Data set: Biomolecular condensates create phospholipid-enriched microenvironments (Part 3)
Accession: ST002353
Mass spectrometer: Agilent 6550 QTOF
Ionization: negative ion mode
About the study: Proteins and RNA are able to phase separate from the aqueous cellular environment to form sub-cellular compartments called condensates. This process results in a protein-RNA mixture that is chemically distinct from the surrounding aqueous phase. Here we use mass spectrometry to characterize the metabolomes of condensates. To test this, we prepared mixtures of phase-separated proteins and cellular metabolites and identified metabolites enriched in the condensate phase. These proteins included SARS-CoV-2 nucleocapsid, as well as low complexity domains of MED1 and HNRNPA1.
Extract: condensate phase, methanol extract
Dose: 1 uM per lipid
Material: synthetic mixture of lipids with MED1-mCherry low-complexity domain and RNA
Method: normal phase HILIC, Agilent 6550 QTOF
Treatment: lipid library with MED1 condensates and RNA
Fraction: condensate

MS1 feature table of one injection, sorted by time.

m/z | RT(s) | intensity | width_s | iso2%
275.010 | 507 | 8.3e3 | 11 | -
525.017 | 507 | 7.9e3 | 9 | -
491.009 | 507 | 7.9e3 | 15 | -
140.987 | 507 | 7.8e3 | 15 | -
348.017 | 507 | 7.6e3 | 16 | -
379.012 | 507 | 6.8e3 | 16 | -
192.911 | 507 | 6.8e3 | 16 | -
549.018 | 507 | 6.5e3 | 14 | -
515.023 | 507 | 6.3e3 | 14 | -
567.017 | 507 | 6.1e3 | 11 | -
449.017 | 508 | 3.5e4 | 16 | 27
411.028 | 508 | 1.5e4 | 10 | -
878.599 | 508 | 1.4e4 | 9 | -
431.014 | 508 | 1.2e4 | 15 | -
355.015 | 508 | 9.5e3 | 10 | -
487.020 | 508 | 9.2e3 | 6 | -
393.049 | 508 | 9.1e3 | 13 | -
1044.462 | 508 | 8.7e3 | 11 | -
363.012 | 508 | 8.4e3 | 10 | -
352.030 | 508 | 7.9e3 | 15 | -
531.014 | 508 | 7.4e3 | 6 | -
416.019 | 508 | 7.1e3 | 15 | -
448.024 | 508 | 7.1e3 | 15 | -
447.016 | 508 | 7.0e3 | 10 | -
310.011 | 508 | 6.8e3 | 11 | -
432.018 | 508 | 6.7e3 | 8 | -
503.014 | 508 | 6.7e3 | 16 | -
346.018 | 508 | 6.6e3 | 5 | -
569.017 | 508 | 6.6e3 | 13 | -
366.017 | 508 | 6.3e3 | 15 | -
966.488 | 509 | 1.5e4 | 13 | -
317.020 | 509 | 1.0e4 | 27 | -
182.013 | 509 | 9.5e3 | 18 | -
1026.489 | 509 | 9.5e3 | 10 | -
377.002 | 509 | 9.4e3 | 17 | -
473.013 | 509 | 8.4e3 | 15 | -
284.012 | 509 | 8.4e3 | 18 | -
299.009 | 509 | 7.6e3 | 7 | -
475.015 | 509 | 7.6e3 | 13 | -
499.017 | 509 | 7.4e3 | 15 | -
